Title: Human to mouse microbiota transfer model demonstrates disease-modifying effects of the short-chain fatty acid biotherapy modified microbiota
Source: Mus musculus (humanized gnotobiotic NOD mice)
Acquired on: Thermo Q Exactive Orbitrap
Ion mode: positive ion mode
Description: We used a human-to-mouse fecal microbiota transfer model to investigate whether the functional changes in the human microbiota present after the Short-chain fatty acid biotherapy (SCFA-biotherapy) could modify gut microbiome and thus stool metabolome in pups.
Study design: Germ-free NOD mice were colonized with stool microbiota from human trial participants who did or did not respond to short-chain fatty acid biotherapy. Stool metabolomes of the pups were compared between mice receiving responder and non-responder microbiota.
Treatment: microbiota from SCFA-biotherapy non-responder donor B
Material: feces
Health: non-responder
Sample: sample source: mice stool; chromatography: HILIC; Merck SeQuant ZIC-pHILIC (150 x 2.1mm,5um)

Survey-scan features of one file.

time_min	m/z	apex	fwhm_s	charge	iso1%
4.70	468.3081	1.0e7	5	1	30
4.70	460.2922	6.5e6	5	1	20
4.70	405.2176	5.8e6	10	1	22
4.72	639.3245	2.0e7	6	1	40
4.84	355.2846	2.3e7	14	1	23
4.84	373.3146	1.3e7	14	-	-
4.84	263.2374	7.1e6	13	-	-
4.84	441.3733	5.5e6	13	-	-
4.91	426.3221	5.5e7	12	1	26
4.96	639.3245	2.4e7	7	1	34
4.96	556.2991	7.6e6	7	-	-
4.96	362.2539	7.4e6	9	1	23
4.96	405.2177	6.5e6	8	-	-
4.97	425.1925	8.4e6	14	1	23
4.97	265.1552	6.2e6	15	-	-
4.99	231.1708	2.2e7	35	1	13
4.99	263.1423	5.7e6	14	1	12
5.00	391.2084	1.2e7	24	-	-
5.00	351.1555	5.8e6	14	-	-
5.03	373.2330	1.0e7	11	1	21
5.24	349.1514	2.2e7	46	1	22
5.24	306.1486	2.0e7	43	1	13
5.24	506.2796	5.4e6	36	-	-
5.32	441.3732	7.9e6	63	-	-
5.32	457.3681	7.6e6	57	-	-
5.32	439.3576	5.8e6	59	1	35
5.40	297.1440	8.6e6	48	-	-
5.40	239.1496	5.9e6	28	-	-
5.43	211.1334	7.5e6	49	1	13
5.46	217.1550	8.0e6	45	-	-
5.46	295.1656	6.4e6	45	-	-
5.47	195.1232	1.2e7	14	1	12
5.47	380.1340	8.4e6	45	-	-
5.47	377.1922	6.9e6	41	-	-
5.55	138.0915	7.4e6	83	1	10
5.56	121.0650	1.4e7	88	1	10
5.61	114.0915	7.2e6	56	-	-
5.64	253.0710	5.8e6	83	-	-
5.70	309.0868	7.7e6	33	1	26
5.70	224.1033	5.5e6	63	-	-
5.73	203.1395	1.3e7	62	-	-
5.78	212.0955	1.3e7	82	-	-
5.90	342.1544	6.6e6	55	-	-
5.93	288.1081	4.2e7	66	1	15
5.97	127.0390	9.4e6	69	-	-
6.02	271.0815	1.8e8	66	1	13
6.02	312.1078	6.4e6	65	-	-
6.14	285.0761	5.9e6	86	1	20
6.23	255.0655	1.7e8	85	1	16
6.23	100.0758	1.6e8	97	-	-
6.25	293.0635	3.0e7	91	-	-
6.37	101.0792	1.0e7	92	-	-
7.18	123.0555	2.8e7	86	1	7
7.50	340.2600	1.9e7	17	2	41
7.51	231.1709	6.6e6	9	1	12
7.54	426.3223	2.9e7	5	1	27
7.56	639.3246	8.6e6	11	-	-
7.59	453.3444	1.5e8	6	1	27
7.59	679.5121	7.3e7	7	1	43
7.59	227.1760	4.0e7	7	1	12
7.59	470.3711	2.9e7	7	1	29
7.59	309.0875	1.7e7	10	-	-
7.59	696.5386	1.2e7	6	1	41
7.59	475.3264	1.1e7	5	1	28
7.59	387.2493	6.4e6	8	1	20
7.60	496.3408	1.4e7	6	1	27
7.62	380.1341	7.4e6	8	1	22
7.63	271.0818	1.9e8	7	1	13
7.63	288.1084	4.6e7	10	1	13
7.63	440.2782	1.9e7	5	1	25
7.63	342.1551	1.5e7	7	1	17
7.63	454.2953	1.1e7	6	1	26
7.63	236.0925	7.2e6	6	-	-
7.63	288.2903	6.8e6	12	1	23
7.63	473.2135	6.0e6	6	-	-
7.63	302.3059	5.8e6	9	-	-
7.65	160.0973	1.4e8	5	1	8
7.65	123.0556	7.7e7	5	1	7
7.65	303.1343	3.8e7	6	1	21
7.65	344.2802	3.1e7	6	1	22
7.65	235.1196	2.9e7	5	1	9
7.65	154.0980	2.5e7	5	1	8
7.65	142.0867	1.5e7	5	-	-
7.65	382.1493	1.2e7	6	1	25
7.65	312.1084	1.1e7	7	-	-
7.65	591.3188	1.0e7	5	1	33
7.65	127.0390	1.0e7	7	-	-
7.65	297.1814	9.3e6	5	-	-
7.65	246.1344	8.4e6	11	-	-
7.65	425.1926	7.3e6	11	-	-
7.65	324.1435	7.1e6	10	-	-
7.65	312.1435	7.1e6	5	-	-
7.65	294.0977	6.5e6	6	-	-
7.65	391.2084	6.1e6	11	-	-
7.65	226.1194	5.9e6	7	-	-
7.65	468.3076	5.9e6	5	1	25
7.65	295.1656	5.7e6	13	-	-
7.66	349.1518	2.3e7	7	1	14
7.66	306.1488	1.4e7	9	1	11
7.66	246.1706	1.3e7	7	1	18
7.66	273.1814	9.9e6	6	-	-
7.66	226.1080	6.0e6	13	-	-
7.68	203.1397	4.5e7	8	1	11
7.68	332.1831	9.8e6	11	1	19
7.68	377.1925	6.4e6	9	1	22
7.70	334.1647	8.5e6	5	-	-
7.70	211.1337	6.5e6	5	-	-
7.71	273.0978	2.7e7	10	1	12
7.71	218.0931	5.4e6	6	1	23
7.74	506.2795	1.6e7	10	1	28
7.74	254.1029	1.3e7	49	1	13
7.74	233.1502	1.2e7	20	-	-
7.74	255.1458	1.0e7	9	-	-
7.74	408.3114	7.2e6	10	1	29
7.76	222.0879	2.5e7	10	1	11
7.76	180.0661	1.2e7	10	1	10
7.76	199.1084	8.9e6	15	-	-
7.76	285.1442	6.1e6	10	-	-
7.76	238.1192	5.7e6	10	-	-
7.77	116.0709	3.0e7	8	1	5
7.79	229.1552	8.7e6	25	1	14
7.80	244.1186	1.1e7	65	1	11
7.80	251.1032	6.6e6	12	-	-
7.82	224.1035	1.8e7	15	1	10
7.82	271.0607	6.9e6	33	1	26
7.85	258.1090	3.5e7	13	1	12
7.88	213.0875	8.3e6	18	-	-
7.88	170.0928	7.0e6	12	-	-
7.88	151.0618	5.8e6	10	-	-
7.89	253.1188	1.3e7	20	-	-
7.91	450.1613	8.7e7	16	1	22
7.91	240.1237	8.2e6	33	-	-
7.94	455.1167	1.8e7	17	1	23
7.94	241.0713	1.7e7	13	1	11
7.95	124.0396	8.6e7	16	1	7
7.95	351.1677	5.7e6	19	1	19
8.00	230.1028	5.5e7	24	1	12
8.00	212.1037	1.8e7	44	-	-
8.01	269.1617	5.7e6	25	-	-
8.03	243.1344	3.0e7	16	1	11
8.07	192.0661	2.4e8	15	1	11
8.07	170.0817	1.4e7	40	1	10
8.07	190.1080	9.3e6	29	-	-
8.09	146.0604	8.3e7	15	1	9
8.09	174.0555	2.1e7	15	1	13
8.09	214.0480	1.8e7	15	-	-
8.09	213.1239	6.9e6	15	1	11
8.12	239.1395	7.1e6	18	1	17
8.13	186.1243	4.4e7	12	1	9
8.13	189.1240	2.5e7	51	-	-
8.16	227.1031	2.3e7	95	-	-
8.16	219.1345	1.9e7	49	1	11
8.16	186.0767	1.3e7	15	1	11
8.16	260.1610	1.1e7	57	1	15
8.16	204.0873	8.9e6	15	-	-
8.18	615.4044	1.6e7	24	1	39
8.18	185.0927	1.2e7	15	-	-
8.18	250.1079	1.1e7	14	-	-
8.19	248.0923	8.5e6	15	1	14
8.22	256.1299	7.7e6	24	1	11
8.22	224.0924	5.4e6	25	-	-
8.24	198.0768	5.7e6	17	-	-
8.25	178.0903	6.2e6	18	-	-
8.27	242.1141	1.1e7	75	-	-
8.27	252.1095	6.8e6	15	-	-
8.28	176.0923	6.8e6	15	-	-
8.36	206.0819	5.9e6	14	-	-
8.38	218.1028	9.9e6	30	-	-
8.39	219.0870	1.2e7	16	1	9
8.39	311.1035	7.2e6	15	-	-
8.44	283.1412	9.4e6	53	-	-
8.50	270.0974	2.8e7	19	1	12
8.50	243.0868	6.4e6	25	-	-
8.50	252.0871	5.9e6	29	-	-
8.50	401.1153	5.5e6	15	1	17
8.54	238.0715	8.1e6	15	-	-
8.56	192.0885	1.5e7	17	1	9
8.56	234.0990	1.4e7	16	1	10
8.56	250.1189	7.3e6	18	1	10
8.62	116.0708	7.7e7	14	1	6
8.62	328.1389	1.5e7	26	-	-
8.62	375.1926	1.0e7	19	1	26
8.63	319.1293	1.4e7	27	-	-
8.63	248.1136	1.2e7	34	1	12
8.63	134.0815	7.6e6	15	-	-
8.63	251.1028	5.8e6	28	-	-
8.65	190.0504	8.1e6	16	1	13
8.65	204.1237	7.5e6	45	-	-
8.65	214.1193	6.2e6	23	-	-
8.66	230.1029	3.7e7	23	1	10
8.66	220.1185	1.2e7	44	1	11
8.72	160.1336	1.3e7	16	1	10
8.72	175.0831	8.3e6	12	-	-
8.72	268.1049	8.0e6	15	-	-
8.74	256.1183	8.1e6	41	-	-
8.76	229.1188	3.4e7	21	1	10
8.77	286.1409	1.5e7	56	1	16
8.83	172.0973	1.0e7	25	-	-
8.83	238.1079	6.2e6	28	-	-
8.85	236.0923	5.8e6	35	-	-
8.86	225.1239	6.6e6	15	-	-
8.88	222.1164	4.1e7	15	1	11
8.88	272.1132	3.6e7	22	1	12
8.88	349.1610	1.2e7	55	1	16
8.91	285.1568	8.7e6	51	-	-
8.95	130.1593	6.6e6	40	-	-
8.97	257.1134	1.0e7	16	-	-
8.97	300.1203	5.8e6	18	1	17
9.01	196.0975	6.9e6	46	-	-
9.01	384.1775	5.9e6	26	1	20
9.06	269.1134	1.2e7	33	1	14
9.07	230.0486	1.3e7	16	1	10
9.07	269.1252	1.1e7	16	-	-
9.07	126.0552	5.4e6	85	-	-
9.12	264.0983	2.9e7	18	1	13
9.12	308.1974	5.5e6	24	-	-
9.16	246.0875	6.6e6	16	-	-
9.18	379.1714	6.1e6	38	-	-
9.19	180.1024	9.9e7	15	1	12
9.19	236.0782	5.9e6	18	-	-
9.21	171.0769	9.9e7	25	1	8
9.21	290.1239	1.4e7	62	1	13
9.21	258.1453	9.9e6	17	-	-
9.25	231.0849	7.2e6	21	-	-
9.25	616.1875	6.4e6	104	1	35
9.27	188.0923	1.7e7	30	1	11
9.27	150.1129	1.0e7	17	-	-
9.29	238.1190	1.5e7	19	1	13
9.29	214.1081	9.7e6	31	-	-
9.30	136.0621	1.7e7	15	-	-
9.30	271.1290	1.1e7	19	-	-
9.32	215.1031	1.3e8	28	1	11
9.32	137.0461	4.4e7	15	1	6
9.33	237.0851	1.3e7	20	1	8
9.35	240.0983	1.7e7	23	1	12
9.35	208.0644	1.3e7	45	-	-
9.35	373.2337	6.4e6	63	1	24
9.36	294.1552	4.3e7	29	1	13
9.36	450.1611	1.7e7	25	-	-
9.36	242.1028	1.3e7	69	-	-
9.36	268.1178	7.2e6	37	-	-
9.36	176.0923	6.3e6	50	-	-
9.42	273.1450	1.8e7	27	1	16
9.47	146.0815	1.1e7	15	1	7
9.51	258.1089	4.5e7	19	1	11
9.51	146.1179	2.0e7	19	1	9
9.51	325.1516	9.2e6	35	1	17
9.51	216.1348	7.0e6	15	1	10
9.54	166.0729	2.5e7	15	1	8
9.56	281.1501	7.4e6	16	1	13
9.60	114.0664	8.9e6	14	-	-
9.65	206.1029	3.3e7	17	1	10
9.66	200.1036	1.2e7	28	1	10
9.68	256.0820	2.0e7	20	1	11
9.68	246.1453	6.7e6	40	1	10
9.71	258.1337	5.7e6	21	-	-
9.72	272.1444	1.1e7	42	-	-
9.74	265.1915	1.5e7	32	-	-
9.74	174.0766	1.2e7	42	-	-
9.77	190.1079	1.4e7	46	-	-
9.79	271.1408	8.7e7	46	-	-
9.79	174.1130	9.1e6	17	-	-
9.83	253.0935	5.7e6	16	-	-
9.85	287.1239	8.7e6	45	-	-
9.89	226.1076	7.9e6	51	-	-
9.89	158.0927	6.9e6	19	-	-
9.89	286.1283	6.3e6	21	-	-
9.91	166.0867	4.8e8	15	1	10
9.91	120.0810	1.3e8	15	1	8
9.91	186.0879	2.4e7	15	-	-
9.91	176.1140	1.6e7	15	-	-
9.95	233.1501	1.2e7	15	1	11
9.98	255.1343	6.7e7	17	1	13
9.98	369.1659	2.2e7	15	1	21
9.98	217.1188	9.6e6	23	1	10
9.98	277.1165	7.4e6	19	-	-
10.01	237.1239	2.8e7	15	1	12
10.01	312.1112	1.0e7	22	-	-
10.01	175.1234	6.4e6	15	-	-
10.03	267.1344	1.9e7	14	1	16
10.03	209.0120	5.7e6	14	-	-
10.07	226.0389	7.8e6	15	-	-
10.09	200.0924	1.9e7	17	-	-
10.09	450.1613	8.5e6	18	1	26
10.13	259.1292	2.0e7	22	1	11
10.13	334.0927	6.8e6	16	1	17
10.13	184.0974	5.7e6	15	-	-
10.16	296.1343	1.1e7	26	-	-
10.18	137.0461	3.1e7	14	1	6
10.24	112.0507	5.6e7	15	-	-
10.24	204.1227	5.8e6	7	-	-
10.25	296.1498	8.6e6	16	-	-
10.27	228.0982	2.6e7	15	-	-
10.27	284.1363	6.9e6	15	-	-
10.29	230.1138	1.8e7	28	1	10
10.29	244.1183	8.3e6	22	-	-
10.29	196.0975	7.6e6	15	1	13
10.30	223.0719	6.7e6	15	-	-
10.35	365.1560	7.7e6	31	-	-
10.36	174.0224	3.9e7	14	-	-
10.36	277.1400	5.6e6	27	-	-
10.38	255.1456	8.0e6	15	-	-
10.38	286.1409	6.5e6	21	-	-
10.41	86.0965	1.2e7	8	-	-
10.42	299.1236	9.8e6	21	1	15
10.44	140.0709	1.8e7	19	-	-
10.44	319.1391	6.5e6	12	-	-
10.47	160.0741	1.4e7	11	2	20
10.51	366.1658	8.0e6	15	-	-
10.53	280.1395	4.1e7	20	-	-
10.53	315.1668	3.9e7	15	1	13
10.53	144.1022	9.7e6	21	1	8
10.54	204.0870	1.1e9	35	-	-
10.54	132.1021	4.0e8	15	1	6
10.54	186.0766	1.3e8	28	-	-
10.54	335.1815	1.2e8	15	1	17
10.54	254.1139	5.3e7	16	1	13
10.54	86.0965	1.9e7	14	1	7
10.54	139.1193	1.9e7	16	-	-
10.54	227.0726	1.6e7	35	-	-
10.54	206.0918	1.3e7	35	-	-
10.54	130.0500	8.2e6	31	-	-
10.54	342.1984	7.1e6	15	-	-
10.57	342.1393	2.0e7	19	1	13
10.57	228.0507	6.9e6	15	1	12
10.59	226.0690	1.6e8	37	-	-
10.59	205.0906	1.0e8	35	-	-
10.59	168.0659	1.9e7	17	1	8
10.59	187.0800	1.2e7	26	1	8
10.59	262.1290	1.0e7	40	-	-
10.59	204.1071	9.1e6	29	-	-
10.59	347.0952	6.2e6	20	-	-
10.59	213.0776	6.1e6	21	-	-
10.59	210.0875	5.8e6	28	-	-
10.60	429.1485	2.4e7	29	1	18
10.60	204.1031	6.6e6	34	-	-
10.60	204.0557	6.3e6	35	1	13
10.62	204.0671	8.8e6	32	-	-
10.63	234.0987	1.4e7	25	-	-
10.68	308.1342	8.9e6	85	-	-
10.68	192.1388	8.8e6	54	1	17
10.68	189.0874	6.7e6	31	1	10
10.72	343.1618	1.5e7	18	1	17
10.72	297.1450	1.3e7	16	1	20
10.74	182.0817	3.4e7	13	1	9
10.74	367.1500	8.1e6	27	-	-
10.74	232.1186	7.4e6	39	1	12
10.74	203.1439	5.7e6	10	1	18
10.74	217.0979	5.6e6	15	-	-
10.76	303.1805	6.8e6	13	-	-
10.77	162.0764	5.9e6	20	-	-
10.79	231.0464	7.9e6	15	-	-
10.79	360.1654	6.7e6	24	-	-
10.80	208.0609	5.3e8	15	1	12
10.80	162.0554	1.0e8	15	1	9
10.80	190.0504	2.6e7	15	1	13
10.80	437.0962	1.0e7	11	1	24
10.83	230.0429	7.7e7	15	-	-
10.85	269.0885	4.0e7	15	-	-
10.86	130.0866	4.7e7	15	1	6
10.88	255.1342	6.4e6	25	-	-
10.89	137.0461	5.6e7	15	1	6
10.89	274.1404	3.2e7	19	1	12
10.91	339.1553	1.7e7	23	1	18
10.91	152.0571	1.6e7	16	1	8
10.91	291.0705	1.2e7	15	1	14
10.91	268.1048	1.2e7	16	-	-
10.91	301.0898	9.2e6	36	1	15
10.92	218.1028	1.3e7	37	1	11
10.92	399.1761	5.7e6	25	-	-
10.94	182.0930	1.0e7	16	1	8
10.95	307.1406	3.4e7	17	-	-
10.97	198.0768	1.1e7	51	-	-
10.98	301.1513	2.2e7	36	1	13
10.98	187.0583	5.6e6	24	-	-
11.00	216.0872	7.0e6	27	-	-
11.01	86.0966	1.3e7	12	-	-
11.03	132.1022	1.9e8	16	1	7
11.04	288.1082	1.6e7	30	-	-
11.04	139.1194	1.2e7	16	-	-
11.04	258.1090	9.7e6	33	-	-
11.07	236.0924	7.2e6	19	-	-
11.09	183.0746	5.9e6	16	-	-
11.10	161.0925	4.1e7	17	1	7
11.12	173.0926	1.2e7	16	1	10
11.13	303.1554	1.3e7	17	1	15
11.16	312.1257	7.7e6	18	1	13
11.16	184.0723	6.0e6	27	-	-
11.18	118.0865	2.0e8	20	1	6
11.18	139.0506	1.3e7	20	-	-
11.20	289.1399	1.3e8	17	1	13
11.21	311.1219	5.2e7	18	-	-
11.21	224.0785	4.5e7	16	1	7
11.23	128.0709	6.8e6	28	-	-
11.24	160.0973	6.0e6	19	-	-
11.26	246.0604	6.0e6	16	-	-
11.27	219.1346	1.9e7	14	1	11
11.27	154.0503	7.9e6	16	1	11
11.27	374.1574	5.6e6	55	1	22
11.30	260.1133	1.0e7	22	1	9
